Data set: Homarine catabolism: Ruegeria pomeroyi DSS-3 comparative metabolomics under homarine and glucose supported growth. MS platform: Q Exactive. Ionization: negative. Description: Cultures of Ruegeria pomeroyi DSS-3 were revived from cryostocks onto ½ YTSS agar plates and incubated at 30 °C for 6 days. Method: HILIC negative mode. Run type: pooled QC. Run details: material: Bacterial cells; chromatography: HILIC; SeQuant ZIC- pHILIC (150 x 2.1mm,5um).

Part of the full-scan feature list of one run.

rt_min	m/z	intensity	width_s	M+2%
3.38	210.078	3.6e4	17	-
3.39	146.965	6.7e4	41	-
3.39	110.023	3.4e4	15	-
3.42	136.990	6.2e4	20	-
3.42	119.024	5.2e4	18	-
3.42	123.066	4.8e4	16	-
3.42	227.317	4.1e4	17	-
3.42	115.050	3.8e4	8	-
3.42	265.157	3.7e4	28	-
3.42	94.029	3.3e4	21	-
3.44	61.027	3.7e4	18	-
3.46	248.080	5.7e4	56	-
3.46	144.974	3.5e4	13	-
3.47	215.056	3.9e4	35	-
3.47	72.992	3.8e4	25	-
3.47	272.019	3.4e4	13	-
3.49	233.066	2.2e5	38	-
3.50	313.931	4.0e4	31	-
3.50	258.921	3.3e4	6	-
3.52	78.918	3.3e4	6	-
3.54	84.027	4.2e4	11	-
3.55	61.017	5.4e4	6	-
3.57	133.040	5.1e4	29	-
3.57	228.932	3.8e4	6	-
3.57	121.003	3.5e4	12	-
3.58	164.082	4.7e4	27	-
3.58	89.013	4.3e4	10	-
3.58	200.093	3.9e4	13	-
3.58	103.039	3.3e4	9	-
3.60	168.998	6.0e4	27	-
3.63	269.248	3.5e4	24	-
3.65	227.312	4.2e4	10	-
3.66	141.074	4.0e4	8	-
3.68	169.069	1.4e5	18	-
3.68	265.157	3.4e4	6	-
3.69	168.066	1.4e5	15	-
3.69	138.030	3.7e4	7	-
3.69	61.004	3.4e4	8	-
3.71	135.030	5.0e4	25	-
3.73	164.034	3.6e4	13	-
3.73	117.054	3.5e4	20	-
3.74	239.140	1.0e5	89	-
3.74	61.027	3.7e4	5	-
3.74	152.034	3.4e4	13	-
3.74	96.959	3.3e4	58	-
3.76	122.024	4.6e4	35	-
3.76	140.045	4.6e4	38	-
3.76	126.030	3.5e4	12	-
3.77	265.157	3.8e4	29	-
3.80	61.986	3.5e4	10	-
3.80	126.904	3.3e4	8	-
3.82	136.050	2.3e5	10	-
3.82	111.055	1.5e5	24	-
3.82	172.062	8.4e4	11	-
3.82	160.062	5.8e4	17	-
3.82	108.038	4.4e4	7	-
3.82	116.034	4.4e4	13	-
3.84	115.075	1.3e5	61	-
3.84	214.081	9.2e4	26	-
3.84	135.055	6.7e4	12	-
3.84	203.093	5.3e4	10	-
3.84	89.013	5.0e4	11	-
3.84	115.002	4.9e4	43	-
3.84	339.200	3.6e4	22	-
3.84	155.946	3.5e4	8	-
3.85	139.050	5.4e4	10	-
3.85	108.995	3.7e4	54	-
3.87	69.008	1.1e5	10	-
3.87	76.987	9.1e4	12	-
3.87	160.972	8.3e4	14	-
3.87	84.019	6.8e4	35	-
3.87	174.078	4.9e4	17	-
3.87	84.044	4.3e4	17	-
3.87	110.043	4.2e4	17	-
3.87	123.066	3.9e4	17	-
3.87	110.023	3.8e4	10	-
3.88	178.026	5.6e4	12	-
3.88	227.308	4.6e4	16	-
3.90	110.974	2.9e5	13	-
3.90	285.271	3.6e4	10	-
3.92	191.093	4.6e4	19	-
3.92	204.088	4.1e4	30	-
3.92	109.051	3.3e4	12	-
3.93	129.055	4.3e4	51	-
3.93	165.019	3.4e4	17	-
3.93	99.055	3.4e4	13	-
3.95	134.071	1.0e5	19	-
3.95	93.008	8.9e4	24	-
3.95	357.061	7.9e4	12	-
3.95	94.028	5.1e4	14	-
3.95	114.055	3.7e4	25	-
3.95	76.970	3.6e4	6	-
3.96	112.039	8.5e4	39	-
3.96	115.039	8.1e4	33	-
3.96	133.059	4.8e4	19	-
3.98	61.017	8.3e4	9	-
3.98	200.057	3.3e4	7	-
3.99	84.950	1.8e5	12	-
3.99	250.145	3.5e4	22	-
4.01	103.039	5.4e4	26	-
4.01	61.026	4.8e4	59	-
4.03	163.076	1.0e5	8	-
4.03	238.127	5.9e4	64	-
4.04	121.051	3.7e5	4	-
4.04	105.045	3.6e5	4	-
4.04	130.040	3.6e5	4	-
4.04	133.051	3.5e5	4	-
4.04	171.067	3.1e5	4	-
4.04	148.051	2.9e5	4	-
4.04	118.040	2.8e5	4	-
4.04	157.051	2.7e5	4	-
4.04	131.035	2.6e5	4	-
4.04	134.035	2.6e5	10	-
4.04	163.062	2.6e5	4	-
4.04	159.067	2.5e5	4	-
4.04	147.067	2.1e5	4	-
4.04	186.078	2.0e5	4	-
4.04	122.035	1.8e5	4	-
4.04	144.056	1.5e5	4	-
4.04	146.071	1.5e5	4	-
4.04	177.077	1.4e5	5	-
4.04	189.077	1.4e5	4	-
4.04	175.062	1.3e5	10	-
4.04	90.008	1.3e5	6	-
4.04	111.019	1.2e5	22	-
4.04	96.055	1.2e5	4	-
4.04	198.078	1.2e5	4	-
4.04	161.082	9.6e4	17	-
4.04	160.051	9.5e4	6	-
4.04	133.040	8.8e4	6	-
4.04	119.060	8.7e4	10	-
4.04	202.073	8.7e4	4	-
4.04	149.046	8.7e4	10	-
4.04	116.024	8.0e4	10	-
4.04	183.067	7.7e4	16	-
4.04	164.046	7.3e4	23	-
4.04	173.046	7.1e4	11	-
4.04	146.035	7.0e4	12	-
4.04	158.071	6.5e4	6	-
4.04	119.024	6.5e4	9	-
4.04	225.089	6.5e4	14	-
4.04	201.077	6.1e4	9	-
4.04	150.030	4.7e4	30	-
4.04	94.003	3.3e4	4	-
4.06	152.046	6.6e4	16	-
4.06	155.001	4.9e4	17	-
4.06	84.027	4.8e4	19	-
4.07	87.007	1.4e5	29	-
4.07	80.916	4.0e4	35	-
4.07	313.931	3.6e4	43	-
4.07	164.034	3.5e4	31	-
4.09	173.957	8.4e4	91	-
4.09	227.303	3.5e4	13	-
4.11	174.954	6.2e4	56	-
4.11	192.052	5.3e4	25	-
4.12	258.921	5.6e4	8	-
4.12	99.925	3.3e4	12	-
4.14	61.027	4.4e4	8	-
4.14	274.093	3.3e4	19	-
4.15	84.027	3.7e4	23	-
4.17	140.009	5.2e4	27	-
4.20	194.075	6.8e4	29	-
4.20	227.299	3.8e4	11	-
4.22	118.003	3.8e4	61	-
4.22	129.018	3.7e4	11	-
4.23	147.067	1.9e5	8	-
4.23	138.066	1.5e5	20	-
4.23	213.089	6.7e4	10	-
4.23	216.088	6.0e4	8	-
4.23	185.082	5.5e4	15	-
4.23	151.050	4.3e4	8	-
4.23	120.019	4.1e4	37	-
4.23	151.062	3.7e4	19	-
4.23	168.998	3.5e4	9	-
4.25	146.024	4.2e4	60	-
4.28	206.046	4.3e4	8	-
4.30	78.918	3.8e4	22	-
4.31	66.008	1.7e5	10	-
4.31	76.987	7.7e4	10	-
4.31	84.019	4.4e4	21	-
4.31	146.054	3.3e4	11	-
4.33	71.013	3.3e4	9	-
4.34	210.078	4.9e4	9	-
4.34	310.902	3.7e4	30	-
4.34	128.009	3.7e4	58	-
4.34	336.898	3.6e4	23	-
4.36	162.066	1.2e5	15	-
4.36	187.062	9.2e4	6	-
4.36	162.078	8.4e4	6	-
4.36	161.046	7.6e4	9	-
4.36	98.035	7.0e4	15	-
4.36	191.057	6.0e4	10	-
4.36	72.992	6.0e4	33	-
4.36	104.024	6.0e4	9	-
4.36	140.046	5.8e4	19	-
4.36	164.082	5.0e4	8	-
4.36	139.050	4.9e4	16	-
4.36	100.003	4.8e4	10	-
4.36	85.039	4.6e4	35	-
4.36	114.933	4.4e4	48	-
4.36	135.030	3.7e4	35	-
4.36	160.062	3.6e4	13	-
4.36	154.061	3.6e4	14	-
4.36	94.003	3.4e4	16	-
4.38	154.946	2.4e5	152	-
4.38	67.029	7.0e4	72	-
4.38	227.295	4.6e4	10	-
4.39	101.023	8.9e4	47	-
4.39	232.924	7.8e4	81	-
4.39	61.004	5.0e4	8	-
4.39	123.066	4.7e4	7	-
4.39	108.038	4.3e4	23	-
4.39	119.048	4.3e4	8	-
4.39	116.958	4.2e4	10	-
4.42	214.081	9.7e4	28	-
4.44	241.217	4.3e4	63	-
4.47	236.124	3.6e4	21	-
4.49	166.957	4.4e4	25	-
4.50	108.995	3.7e4	36	-
4.52	61.026	5.0e4	28	-
4.52	144.974	3.4e4	13	-
4.53	170.996	5.0e4	20	-
4.53	227.292	3.6e4	7	-
4.57	206.162	5.6e4	24	-
4.58	261.096	1.9e5	37	-
4.61	71.013	3.9e4	6	-
4.63	89.013	4.1e4	24	-
4.63	94.029	3.9e4	8	-
4.66	84.027	4.9e4	12	-
4.66	258.921	4.0e4	21	-
4.66	135.970	3.8e4	23	-
4.68	98.035	4.7e4	13	-
4.68	337.331	3.5e4	23	-
4.68	129.055	3.4e4	34	-
4.68	94.003	3.3e4	9	-
4.71	135.066	9.2e4	9	-
4.71	108.019	7.8e4	10	-
4.71	160.051	6.8e4	20	-
4.71	160.062	4.8e4	12	-
4.71	164.082	4.8e4	21	-
4.71	210.078	4.7e4	16	-
4.71	139.050	3.8e4	15	-
4.71	104.024	3.7e4	13	-
4.71	150.030	3.6e4	20	-
4.71	237.089	3.3e4	11	-
4.71	310.902	3.3e4	14	-
4.72	146.035	6.3e4	28	-
4.72	123.066	4.5e4	15	-
4.72	84.019	4.2e4	20	-
4.72	108.038	4.0e4	18	-
4.74	78.918	3.3e4	15	-
4.76	174.078	4.4e4	18	-
4.76	61.986	3.9e4	9	-
4.76	146.054	3.5e4	12	-
4.76	294.179	3.3e4	13	-
4.79	201.077	4.2e4	16	-
4.79	112.039	3.5e4	10	-
4.80	123.901	3.8e4	36	-
4.80	74.993	3.3e4	9	-
4.82	225.089	4.9e4	35	-
4.82	110.043	4.7e4	20	-
4.82	288.071	3.7e4	19	-
4.82	135.055	3.5e4	6	-
4.82	258.921	3.4e4	7	-
4.83	61.027	4.9e4	19	-
4.83	133.059	4.4e4	20	-
4.83	474.286	4.1e4	31	-
4.83	157.011	3.7e4	8	-
4.83	269.248	3.3e4	19	-
4.87	313.931	1.0e5	31	-
4.87	207.066	6.3e4	18	-
4.88	355.187	4.6e4	30	-
4.90	126.904	1.4e5	15	-
4.91	266.089	8.9e4	27	-
4.91	129.018	4.1e4	37	-
4.94	61.017	9.0e4	12	-
4.96	235.953	1.8e5	29	-
4.96	329.085	1.5e5	18	-
4.96	161.913	4.5e4	10	-
4.96	112.014	4.4e4	20	-
4.96	171.102	3.4e4	6	-
4.97	107.043	3.2e5	6	-
4.97	110.035	3.1e5	4	-
4.97	136.050	2.9e5	17	-
4.97	157.051	2.5e5	6	-
4.97	66.008	1.8e5	6	-
4.97	175.062	1.4e5	17	-
4.97	134.071	1.3e5	16	-
4.97	108.055	1.2e5	7	-
4.97	90.008	8.7e4	5	-
4.97	161.082	8.4e4	7	-
4.97	173.046	8.0e4	18	-
4.97	119.060	7.6e4	18	-
4.97	200.094	7.6e4	19	-
4.97	184.062	6.5e4	14	-
4.97	160.051	6.3e4	17	-
4.97	202.073	6.2e4	18	-
4.97	138.030	5.6e4	19	-
4.97	84.027	4.1e4	16	-
4.99	209.948	3.3e5	12	-
4.99	131.035	2.8e5	6	-
4.99	118.040	2.4e5	16	-
4.99	159.067	2.0e5	6	-
4.99	211.946	7.1e4	12	-
4.99	227.282	5.5e4	9	-
4.99	89.023	5.0e4	9	-
5.01	130.040	3.2e5	17	-
5.01	63.991	1.9e5	19	-
5.01	61.036	9.5e4	18	-
5.01	225.089	8.1e4	14	-
5.01	273.076	7.1e4	19	-
5.01	124.983	6.1e4	15	-
5.02	147.962	1.6e5	22	-
5.04	210.945	1.1e5	12	-
5.04	154.086	8.9e4	55	-
5.04	110.043	5.2e4	14	-
5.04	135.043	3.8e4	6	-
5.05	61.014	7.1e4	26	-
5.05	128.009	4.0e4	8	-
5.08	107.024	1.9e5	13	-
5.08	93.008	1.4e5	5	-
5.08	116.024	7.0e4	21	-
5.08	107.037	5.6e4	27	-
5.08	166.061	4.8e4	10	-
5.08	126.030	4.6e4	10	-
5.08	146.054	4.4e4	14	-
5.08	227.278	4.4e4	18	-
5.08	135.030	4.2e4	17	-
5.08	93.000	4.0e4	9	-
5.08	84.044	3.4e4	7	-
5.10	339.200	3.7e4	8	-
5.11	171.067	2.5e5	10	-
5.11	163.062	2.0e5	17	-
5.11	147.067	1.5e5	11	-
5.11	146.071	1.3e5	9	-
5.11	172.062	9.1e4	9	-
5.11	148.062	6.4e4	7	-
5.11	228.089	5.5e4	6	-
5.11	474.286	4.9e4	9	-
5.11	160.062	4.8e4	5	-
5.11	158.046	4.0e4	8	-
5.11	110.024	3.3e4	10	-
5.13	173.082	1.1e5	21	-
5.13	198.078	1.1e5	11	-
5.13	187.062	8.2e4	15	-
5.13	162.078	7.3e4	10	-
5.13	161.046	5.9e4	27	-
5.13	61.016	5.9e4	21	-
5.13	174.078	5.8e4	12	-
5.13	183.067	5.6e4	7	-
5.13	135.055	5.2e4	15	-
5.13	137.046	4.8e4	9	-
5.13	104.024	3.3e4	7	-
5.16	148.051	2.4e5	17	-
5.16	156.056	5.7e4	14	-
5.16	151.062	4.4e4	8	-
5.16	203.093	4.2e4	13	-
5.16	121.003	3.3e4	8	-
5.18	180.089	1.1e5	25	-
5.19	178.080	8.8e4	26	-
5.19	135.096	8.3e4	24	-
5.19	133.040	5.7e4	15	-
5.21	210.059	1.7e5	23	-
5.21	129.055	4.4e4	11	-
5.21	115.050	4.2e4	9	-
5.23	61.115	1.9e5	21	-
5.23	212.872	3.4e4	8	-
5.24	71.013	4.7e4	19	-
5.26	76.011	6.3e4	58	-
5.27	61.036	9.7e4	9	-
5.27	283.637	4.7e4	87	-
5.29	82.960	5.8e4	22	-
5.30	112.998	1.0e5	19	-
5.30	201.069	3.8e4	6	-
5.30	211.281	3.3e4	15	-
5.32	180.093	1.9e5	30	-
5.32	61.005	4.0e4	8	-
5.32	202.073	3.9e4	8	-
5.32	135.055	3.9e4	7	-
5.32	146.035	3.5e4	6	-
5.33	61.017	1.1e5	9	-
5.35	115.075	1.4e5	122	-
5.35	225.089	3.3e4	8	-
5.37	115.002	5.3e4	22	-
5.37	188.939	4.9e4	13	-
5.38	164.065	1.9e5	28	-
5.38	206.046	4.3e4	11	-
5.38	258.921	3.7e4	25	-
5.38	139.050	3.6e4	8	-
5.40	141.000	6.9e4	19	-
5.40	122.966	5.8e4	44	-
5.40	162.959	5.4e4	29	-
5.40	220.998	4.2e4	13	-
5.41	96.976	2.3e5	240	-
5.41	214.080	1.3e5	161	-
5.41	157.011	4.2e4	7	-
5.41	355.187	3.3e4	7	-
5.43	235.121	2.0e5	127	-
5.43	115.006	5.2e4	80	-
5.43	227.272	4.5e4	16	-
